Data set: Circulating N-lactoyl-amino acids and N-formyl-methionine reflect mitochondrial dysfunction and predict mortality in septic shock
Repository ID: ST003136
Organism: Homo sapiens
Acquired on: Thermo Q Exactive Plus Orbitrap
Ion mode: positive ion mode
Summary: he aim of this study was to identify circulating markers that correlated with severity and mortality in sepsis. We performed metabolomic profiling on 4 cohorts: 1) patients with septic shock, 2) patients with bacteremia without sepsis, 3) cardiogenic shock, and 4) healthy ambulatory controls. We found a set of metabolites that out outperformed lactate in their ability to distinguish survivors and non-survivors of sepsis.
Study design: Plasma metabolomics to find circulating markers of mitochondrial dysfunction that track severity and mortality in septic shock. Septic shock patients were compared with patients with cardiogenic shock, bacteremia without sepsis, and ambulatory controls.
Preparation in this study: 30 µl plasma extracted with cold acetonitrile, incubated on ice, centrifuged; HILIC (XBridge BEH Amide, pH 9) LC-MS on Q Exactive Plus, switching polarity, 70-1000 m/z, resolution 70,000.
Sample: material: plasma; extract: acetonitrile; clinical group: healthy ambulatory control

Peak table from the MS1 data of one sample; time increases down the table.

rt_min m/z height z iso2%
2.18 569.342 3.5e5 - -
2.18 508.340 3.0e5 - -
2.18 86.096 2.3e5 - -
2.18 104.070 2.0e5 - -
2.18 550.386 1.2e5 - -
2.18 524.412 1.1e5 - -
2.18 522.395 9.2e4 - -
2.18 333.144 8.2e4 - -
2.18 303.218 6.8e4 - -
2.18 530.321 6.5e4 - -
2.18 529.312 6.3e4 - -
2.18 82.053 5.4e4 - -
2.18 130.083 5.2e4 - -
2.18 124.897 5.1e4 - -
2.18 392.287 4.9e4 - -
2.18 466.328 4.9e4 - -
2.18 135.047 4.7e4 - -
2.18 163.086 4.5e4 - -
2.18 575.503 4.4e4 - -
2.18 71.072 3.8e4 - -
2.18 170.081 3.6e4 - -
2.18 124.334 3.5e4 - -
2.18 117.102 3.5e4 - -
2.18 123.047 3.2e4 - -
2.18 110.183 3.0e4 - -
2.18 399.346 3.0e4 - -
2.21 508.376 4.2e5 1 -
2.21 483.363 1.8e5 1 -
2.21 497.381 1.5e5 - -
2.21 352.165 1.2e5 - -
2.21 154.063 7.9e4 - -
2.21 495.971 5.9e4 - -
2.21 126.895 3.8e4 - -
2.21 198.112 3.5e4 - -
2.21 187.126 3.3e4 - -
2.21 130.586 2.8e4 - -
2.21 416.336 2.8e4 - -
2.23 496.302 5.6e5 1 -
2.23 496.309 5.0e5 1 -
2.23 125.000 2.4e5 - -
2.23 527.296 1.5e5 - -
2.23 330.263 1.5e5 1 -
2.23 496.399 1.1e5 - -
2.23 658.286 9.4e4 - -
2.23 524.329 9.1e4 - -
2.23 123.091 8.6e4 - -
2.23 574.317 7.4e4 - -
2.23 341.251 4.9e4 - -
2.23 126.055 4.3e4 - -
2.23 442.352 4.0e4 - -
2.23 994.678 3.7e4 - -
2.23 166.062 3.3e4 - -
2.23 131.090 3.3e4 - -
2.23 167.073 3.1e4 - -
2.23 225.123 2.6e4 - -
2.23 139.075 2.5e4 - -
2.25 329.251 1.6e5 - -
2.25 128.070 8.0e4 - -
2.25 496.700 5.9e4 - -
2.25 110.060 5.5e4 - -
2.25 464.313 4.6e4 - -
2.25 194.092 3.4e4 - -
2.25 209.117 2.9e4 - -
2.25 135.101 2.5e4 - -
2.27 291.195 5.4e4 - -
2.27 973.623 5.3e4 - -
2.27 230.175 4.8e4 - -
2.29 130.159 3.2e5 1 -
2.29 72.081 1.5e5 - -
2.29 213.123 1.2e5 - -
2.29 500.350 5.6e4 - -
2.31 170.100 1.9e5 1 -
2.31 528.309 1.6e5 - -
2.31 581.410 1.2e5 - -
2.31 362.253 9.7e4 - -
2.31 989.655 9.4e4 1 -
2.31 496.708 7.1e4 - -
2.31 178.035 4.9e4 - -
2.31 173.078 4.9e4 - -
2.31 553.380 4.5e4 - -
2.31 997.621 4.3e4 - -
2.31 977.653 4.1e4 - -
2.31 279.101 4.1e4 - -
2.31 564.305 3.7e4 - -
2.31 96.055 3.6e4 - -
2.31 597.286 3.2e4 - -
2.31 94.065 3.0e4 - -
2.31 194.081 2.9e4 - -
2.31 103.095 2.5e4 - -
2.33 578.392 7.1e5 1 -
2.33 469.311 6.0e5 1 -
2.33 496.378 5.2e5 - -
2.33 526.292 4.9e5 - -
2.33 88.076 3.4e5 - -
2.33 496.291 2.1e5 - -
2.33 183.113 1.4e5 - -
2.33 559.298 1.2e5 - -
2.33 251.127 8.4e4 - -
2.33 212.164 7.1e4 - -
2.33 479.328 6.1e4 - -
2.33 963.638 5.0e4 1 -
2.33 95.060 3.7e4 - -
2.33 257.303 3.3e4 - -
2.33 176.139 3.1e4 - -
2.33 85.076 2.6e4 - -
2.33 300.134 2.5e4 - -
2.35 136.039 4.7e5 1 -
2.35 154.050 2.8e5 - -
2.35 765.986 4.2e4 - -
2.35 345.227 3.8e4 - -
2.35 256.263 3.8e4 - -
2.35 987.638 2.8e4 - -
2.35 166.097 2.5e4 - -
2.35 794.604 2.4e4 - -
2.37 160.097 4.5e5 1 -
2.37 476.276 1.7e5 1 -
2.37 177.066 1.5e5 - -
2.37 218.150 9.8e4 - -
2.37 552.377 9.4e4 - -
2.37 540.305 7.4e4 - -
2.37 213.159 3.4e4 - -
2.37 259.176 3.3e4 - -
2.37 974.627 3.1e4 1 -
2.37 182.009 2.8e4 - -
2.37 777.987 2.5e4 2 -
2.37 575.320 2.5e4 - -
2.39 482.360 6.5e5 - -
2.39 454.292 6.4e5 - -
2.39 558.294 2.9e5 - -
2.39 452.277 1.3e5 1 -
2.39 241.093 1.0e5 - -
2.39 412.305 7.1e4 - -
2.39 230.140 6.0e4 - -
2.39 414.321 4.8e4 - -
2.39 496.463 4.8e4 - -
2.39 243.134 4.5e4 - -
2.39 309.206 4.0e4 - -
2.39 659.289 3.7e4 - -
2.39 777.692 3.6e4 - -
2.39 998.626 3.0e4 - -
2.39 615.245 2.8e4 - -
2.39 238.107 2.8e4 - -
2.41 480.309 7.2e5 1 -
2.41 80.049 5.0e5 - -
2.41 175.048 2.9e5 - -
2.41 504.308 2.5e5 1 -
2.41 532.280 9.2e4 - -
2.41 388.305 7.9e4 1 -
2.41 327.216 4.6e4 - -
2.41 403.280 4.5e4 - -
2.41 466.292 3.7e4 - -
2.41 108.044 3.6e4 - -
2.41 440.277 3.5e4 - -
2.41 462.201 3.4e4 - -
2.41 600.325 3.3e4 - -
2.41 147.003 3.0e4 - -
2.41 790.622 2.6e4 - -
2.41 150.027 2.5e4 - -
2.43 516.306 3.1e5 1 -
2.43 274.183 1.6e5 1 -
2.43 338.232 1.3e5 1 -
2.43 540.365 1.1e5 1 -
2.43 524.275 9.5e4 1 -
2.43 384.274 7.7e4 - -
2.43 134.081 6.9e4 - -
2.43 130.065 6.6e4 - -
2.43 276.199 4.7e4 - -
2.43 235.173 4.7e4 - -
2.43 279.170 4.6e4 - -
2.43 147.076 4.6e4 - -
2.43 151.061 4.4e4 - -
2.43 576.280 4.1e4 - -
2.43 106.086 4.0e4 - -
2.43 603.298 3.9e4 - -
2.43 251.077 3.8e4 - -
2.43 339.133 3.6e4 - -
2.43 585.261 3.4e4 - -
2.43 548.275 3.4e4 - -
2.43 137.046 3.1e4 - -
2.43 168.065 3.0e4 - -
2.43 317.149 3.0e4 - -
2.43 146.980 2.8e4 - -
2.43 144.065 2.6e4 - -
2.43 353.149 2.5e4 - -
2.43 422.195 2.5e4 - -
2.43 130.050 2.5e4 - -
2.45 88.076 3.7e5 - -
2.45 500.275 3.2e5 1 -
2.45 490.290 2.9e5 1 -
2.45 129.066 1.5e5 - -
2.45 455.295 1.4e5 - -
2.45 386.290 1.3e5 1 -
2.45 104.992 1.2e5 - -
2.45 506.264 8.4e4 1 -
2.45 367.209 7.4e4 - -
2.45 522.257 5.6e4 - -
2.45 87.055 4.4e4 - -
2.45 149.071 4.2e4 - -
2.45 95.024 3.5e4 - -
2.45 526.359 3.4e4 - -
2.45 162.055 3.1e4 - -
2.45 126.895 3.0e4 - -
2.45 124.897 2.8e4 - -
2.45 804.551 2.6e4 - -
2.45 600.281 2.6e4 - -
2.45 538.349 2.5e4 - -
2.47 109.032 1.4e5 - -
2.49 129.102 4.8e4 - -
2.49 516.249 4.5e4 - -
2.52 314.225 3.8e4 - -
2.52 189.038 3.7e4 - -
2.54 302.232 3.6e5 1 -
2.54 167.056 1.5e5 - -
2.54 167.079 4.3e4 - -
2.54 375.098 3.1e4 - -
2.56 211.020 4.9e4 - -
2.56 336.216 3.5e4 - -
2.56 283.140 2.9e4 - -
2.56 430.161 2.8e4 - -
2.58 312.217 3.3e5 - -
2.58 140.071 6.1e4 - -
2.58 356.243 2.8e4 - -
2.58 562.347 2.6e4 - -
2.60 121.072 3.4e5 - -
2.60 102.066 2.0e5 - -
2.60 140.068 6.3e4 - -
2.60 488.277 5.5e4 1 -
2.60 234.043 4.0e4 - -
2.60 330.227 2.8e4 - -
2.62 326.196 5.8e4 1 -
2.62 238.141 3.9e4 - -
2.64 118.086 4.6e5 - -
2.64 221.064 4.6e5 1 -
2.64 172.040 3.6e5 1 5
2.64 237.038 1.9e5 1 8
2.64 150.058 1.2e5 - -
2.64 85.028 5.3e4 - -
2.64 533.325 2.9e4 - -
2.67 450.321 3.6e5 - -
2.67 414.300 3.1e5 1 -
2.67 86.060 2.1e5 1 -
2.67 171.088 2.0e5 1 -
2.67 433.314 1.3e5 1 -
2.67 243.046 5.2e4 - -
2.69 174.091 6.4e4 - -
2.71 116.071 2.3e5 1 -
2.71 198.149 3.4e4 - -
2.71 306.042 2.7e4 - -
2.73 167.093 1.2e5 1 -
2.73 267.077 4.7e4 - -
2.73 158.081 4.1e4 - -
2.75 467.348 7.9e4 - -
2.75 245.095 3.6e4 - -
2.77 432.310 4.5e5 - -
2.77 451.324 1.0e5 - -
2.77 142.061 6.6e4 - -
2.79 199.108 4.2e5 1 -
2.79 512.334 4.2e5 1 4
2.79 300.217 2.0e5 1 -
2.79 271.165 1.6e5 - -
2.79 146.081 1.3e5 - -
2.79 358.258 1.3e5 1 -
2.79 112.039 9.3e4 - -
2.79 534.316 8.6e4 1 -
2.79 212.103 6.1e4 - -
2.79 248.168 5.6e4 - -
2.79 235.119 5.1e4 - -
2.79 123.941 4.5e4 - -
2.79 290.230 4.4e4 - -
2.79 195.076 4.2e4 - -
2.81 128.082 1.8e5 - -
2.81 313.218 7.9e4 - -
2.81 85.028 7.4e4 - -
2.81 234.085 4.3e4 - -
2.81 170.081 2.7e4 - -
2.84 137.046 3.5e4 - -
2.84 167.073 3.2e4 - -
2.86 132.987 2.1e5 - -
2.86 135.997 1.3e5 - -
2.86 198.062 3.6e4 - -
2.86 245.128 2.7e4 - -
2.86 291.258 2.7e4 - -
2.86 120.056 2.6e4 - -
2.88 114.091 4.4e5 - -
2.88 472.303 2.4e5 1 -
2.88 140.082 1.5e5 - -
2.88 494.285 8.5e4 1 -
2.88 360.274 6.0e4 - -
2.88 174.014 5.1e4 - -
2.90 303.087 3.5e4 - -
2.90 121.028 3.1e4 - -
2.92 127.039 2.9e4 - -
2.94 143.081 5.9e4 - -
2.96 265.116 4.3e4 - -
2.96 188.054 3.1e4 - -
2.99 308.085 3.6e5 1 -
2.99 122.081 3.2e5 - -
2.99 215.070 1.8e5 - -
2.99 341.156 1.3e5 1 -
2.99 293.147 9.5e4 - -
2.99 479.229 9.3e4 1 -
2.99 166.072 7.2e4 - -
2.99 173.078 7.1e4 - -
2.99 245.186 6.3e4 - -
2.99 581.239 6.1e4 - -
2.99 339.158 4.1e4 - -
2.99 214.073 4.1e4 - -
2.99 108.056 3.8e4 - -
2.99 288.087 3.8e4 - -
2.99 386.124 3.5e4 - -
2.99 289.071 2.8e4 - -
2.99 222.032 2.8e4 - -
3.01 305.085 4.3e5 1 -
3.01 185.092 3.6e5 1 -
3.01 151.061 3.5e5 1 -
3.01 154.061 2.2e5 1 -
3.01 324.059 2.2e5 1 6
3.01 321.059 1.7e5 1 -
3.01 136.062 1.6e5 - -
3.01 286.103 1.6e5 1 -
3.01 359.124 8.9e4 1 -
3.01 101.071 7.1e4 - -
3.01 112.087 6.4e4 - -
3.01 97.076 6.4e4 - -
3.01 167.082 2.8e4 - -
3.01 137.082 2.7e4 - -
3.01 135.092 2.4e4 - -
3.05 107.967 1.6e5 - -
3.05 665.244 3.2e4 - -
3.05 605.236 2.9e4 - -
3.05 321.975 2.8e4 - -
3.07 128.953 2.8e5 - -
3.07 174.998 2.0e5 - -
3.07 104.992 1.7e5 - -
3.07 80.948 1.4e5 - -
3.07 118.065 1.2e5 - -
3.07 144.927 7.7e4 - -
3.07 145.076 7.0e4 - -
3.07 190.972 3.4e4 - -
3.07 227.029 2.6e4 - -
3.09 285.100 3.7e5 - -
3.09 224.029 6.5e4 - -
3.09 181.061 3.7e4 - -
3.11 175.002 6.8e5 1 8
3.11 114.091 4.7e5 - -
3.11 174.102 2.2e5 1 -
3.11 181.009 1.4e5 - -
3.11 200.054 1.0e5 - -
3.11 308.183 5.8e4 - -
3.11 160.025 5.6e4 - -
3.11 306.193 3.0e4 - -
3.14 295.066 3.0e5 - -
3.14 235.108 1.3e5 - -
3.14 481.067 9.1e4 - -
3.14 267.008 7.8e4 - -
3.14 294.957 3.8e4 - -
3.14 229.118 3.6e4 - -
3.14 218.081 3.5e4 - -
3.14 178.122 2.9e4 - -
3.16 138.043 4.2e5 - -
3.16 146.060 4.1e5 - -
3.16 248.141 3.1e5 - -
3.16 118.065 2.9e5 1 -
3.16 144.081 2.1e5 - -
3.16 325.017 2.1e5 - -
3.16 273.084 2.0e5 - -
3.16 130.065 1.3e5 - -
3.16 195.099 1.2e5 - -
3.16 190.050 1.2e5 - -
3.16 112.895 7.7e4 - -
3.16 289.040 6.5e4 - -
3.16 220.108 6.1e4 - -
3.16 346.999 5.5e4 - -
3.16 384.972 5.4e4 - -
3.16 105.033 5.2e4 - -
3.16 110.071 4.9e4 - -
3.16 406.955 4.5e4 - -
3.16 110.035 4.1e4 - -
3.16 490.207 3.9e4 - -
3.16 115.054 3.8e4 - -
3.18 80.948 5.2e5 - -
3.18 257.113 2.8e5 - -
3.18 267.058 2.1e5 - -
3.18 138.055 1.4e5 - -
3.18 279.133 1.3e5 - -
3.18 170.060 1.1e5 - -
3.18 256.820 7.3e4 - -
3.18 186.076 6.6e4 - -
3.20 360.202 6.3e5 1 -
3.20 274.201 2.4e5 - -
3.20 96.922 2.1e5 - -
3.20 82.945 2.0e5 - -
3.20 256.300 1.9e5 - -
3.20 75.055 1.4e5 - -
3.20 96.008 1.1e5 - -
3.20 158.117 9.5e4 - -
3.20 184.064 9.2e4 - -
3.20 251.101 8.6e4 - -
3.20 263.139 8.5e4 - -
3.20 98.919 6.9e4 - -
